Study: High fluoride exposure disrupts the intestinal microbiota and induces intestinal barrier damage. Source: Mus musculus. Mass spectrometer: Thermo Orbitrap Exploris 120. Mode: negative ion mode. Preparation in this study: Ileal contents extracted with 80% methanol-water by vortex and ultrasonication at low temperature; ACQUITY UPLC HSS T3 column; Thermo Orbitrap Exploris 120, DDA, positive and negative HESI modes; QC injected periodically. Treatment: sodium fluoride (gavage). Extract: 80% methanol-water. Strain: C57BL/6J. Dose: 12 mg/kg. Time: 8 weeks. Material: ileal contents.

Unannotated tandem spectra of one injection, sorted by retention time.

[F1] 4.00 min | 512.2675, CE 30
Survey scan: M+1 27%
peak_list <- data.frame(MZ = c(56.920, 512.266),
  y = c(4, 100))

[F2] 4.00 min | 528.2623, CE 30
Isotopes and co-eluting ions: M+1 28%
peak_list <- data.frame(MZ = c(122.976, 528.262),
  y = c(1, 100))

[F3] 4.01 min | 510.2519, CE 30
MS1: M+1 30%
peak_list <- data.frame(MZ = c(56.696, 510.250),
  y = c(4, 100))

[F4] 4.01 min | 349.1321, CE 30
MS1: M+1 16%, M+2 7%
peak_list <- data.frame(MZ = c(80.965, 123.047, 162.022, 220.083, 223.170, 267.159, 269.045, 349.132),
  y = c(24, 1, 2, 21, 8, 9, 2, 100))

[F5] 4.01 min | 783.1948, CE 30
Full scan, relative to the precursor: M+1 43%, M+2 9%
peak_list <- data.frame(MZ = c(93.034, 136.017, 137.024, 151.040, 165.055, 181.050, 195.066, 336.100, 337.112, 352.093, 367.117, 368.122, 559.161, 653.200),
  y = c(9, 4, 100, 6, 14, 3, 10, 13, 4, 7, 60, 3, 5, 11))

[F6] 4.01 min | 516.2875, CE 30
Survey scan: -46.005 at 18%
peak_list <- data.frame(MZ = c(515.286, 516.082, 516.283, 516.488),
  y = c(13, 1, 100, 1))

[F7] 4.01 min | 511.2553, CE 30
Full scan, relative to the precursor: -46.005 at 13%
peak_list <- data.frame(MZ = c(56.920, 128.072, 465.320, 511.254),
  y = c(17, 1, 1, 100))

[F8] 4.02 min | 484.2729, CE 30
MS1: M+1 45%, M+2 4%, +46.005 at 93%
peak_list <- data.frame(MZ = c(145.029, 439.269, 484.272),
  y = c(1, 1, 100))

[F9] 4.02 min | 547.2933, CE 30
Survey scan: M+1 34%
peak_list <- data.frame(MZ = c(60.811, 547.292),
  y = c(4, 100))

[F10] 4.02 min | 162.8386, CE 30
peak_list <- data.frame(MZ = c(44.998, 59.014, 73.030, 91.055, 119.050, 162.839),
  y = c(1, 1, 1, 2, 1, 100))

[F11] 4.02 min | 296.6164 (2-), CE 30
peak_list <- data.frame(MZ = c(79.957, 80.965, 96.960, 98.956, 253.087, 253.137, 296.616, 493.241, 495.260, 496.272, 497.281),
  y = c(1, 1, 5, 1, 5, 1, 100, 1, 1, 3, 1))

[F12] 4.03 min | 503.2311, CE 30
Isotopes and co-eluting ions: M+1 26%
peak_list <- data.frame(MZ = c(55.916, 96.960, 503.229),
  y = c(4, 2, 100))

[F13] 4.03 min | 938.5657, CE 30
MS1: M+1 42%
peak_list <- data.frame(MZ = c(512.268, 513.271, 514.281, 515.285, 516.285),
  y = c(11, 13, 100, 9, 3))

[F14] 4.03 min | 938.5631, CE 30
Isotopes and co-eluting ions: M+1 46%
peak_list <- data.frame(MZ = c(423.110, 512.267, 513.271, 514.281, 515.285, 516.286),
  y = c(2, 21, 27, 100, 10, 3))

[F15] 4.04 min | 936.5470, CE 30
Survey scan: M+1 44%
peak_list <- data.frame(MZ = c(137.024, 512.267, 513.270, 514.281),
  y = c(4, 100, 9, 10))

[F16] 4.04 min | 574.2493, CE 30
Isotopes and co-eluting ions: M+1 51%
peak_list <- data.frame(MZ = c(79.957, 80.965, 96.960, 120.996, 164.038, 360.211, 411.182, 496.238, 510.252, 511.255, 514.284, 516.285, 559.223, 574.248),
  y = c(2, 2, 3, 5, 3, 2, 3, 2, 32, 1, 9, 2, 3, 100))

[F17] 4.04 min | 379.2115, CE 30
peak_list <- data.frame(MZ = c(80.965, 253.134, 254.137, 379.211),
  y = c(11, 100, 5, 85))

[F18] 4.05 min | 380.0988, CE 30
peak_list <- data.frame(MZ = c(80.965, 253.134, 254.137, 333.207, 380.095),
  y = c(13, 23, 100, 2, 4))

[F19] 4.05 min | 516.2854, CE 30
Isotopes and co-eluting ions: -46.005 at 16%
peak_list <- data.frame(MZ = c(515.286, 516.081, 516.284, 516.488),
  y = c(14, 1, 100, 1))

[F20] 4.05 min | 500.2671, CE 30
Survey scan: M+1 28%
peak_list <- data.frame(MZ = c(61.988, 80.965, 500.268),
  y = c(1, 1, 100))

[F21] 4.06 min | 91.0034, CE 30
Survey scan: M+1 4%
peak_list <- data.frame(MZ = c(44.998),
  y = c(100))

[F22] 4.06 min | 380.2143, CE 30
peak_list <- data.frame(MZ = c(80.965, 253.134, 254.137, 255.141, 380.215),
  y = c(9, 18, 73, 3, 100))

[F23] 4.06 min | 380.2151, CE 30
peak_list <- data.frame(MZ = c(80.965, 253.134, 254.137, 255.145, 298.127, 380.215),
  y = c(9, 22, 72, 4, 2, 100))

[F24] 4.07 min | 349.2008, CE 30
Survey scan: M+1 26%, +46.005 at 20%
peak_list <- data.frame(MZ = c(80.965, 220.083, 267.161, 269.045, 270.047, 287.203, 304.676, 305.212, 349.201),
  y = c(4, 1, 1, 14, 2, 1, 1, 2, 100))

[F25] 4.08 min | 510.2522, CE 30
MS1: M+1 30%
peak_list <- data.frame(MZ = c(480.232, 510.250),
  y = c(1, 100))

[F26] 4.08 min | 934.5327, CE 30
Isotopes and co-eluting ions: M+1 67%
peak_list <- data.frame(MZ = c(137.024, 512.267, 513.270),
  y = c(4, 100, 5))

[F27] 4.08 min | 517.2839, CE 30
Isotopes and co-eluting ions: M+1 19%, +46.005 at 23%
peak_list <- data.frame(MZ = c(425.268, 473.290, 517.285),
  y = c(1, 2, 100))

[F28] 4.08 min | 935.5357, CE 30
peak_list <- data.frame(MZ = c(137.024, 512.267, 513.271, 514.279),
  y = c(13, 100, 48, 7))

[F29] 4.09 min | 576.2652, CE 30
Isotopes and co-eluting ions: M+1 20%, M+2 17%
peak_list <- data.frame(MZ = c(64.031, 79.957, 95.952, 96.960, 345.137, 386.212, 413.199, 496.274, 498.253, 504.082, 512.268, 513.271, 561.243, 576.265),
  y = c(4, 1, 1, 1, 1, 1, 3, 1, 1, 1, 28, 1, 3, 100))

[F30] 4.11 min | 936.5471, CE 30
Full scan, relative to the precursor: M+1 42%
peak_list <- data.frame(MZ = c(137.024, 512.267, 513.271, 514.277, 515.280),
  y = c(4, 100, 72, 27, 12))
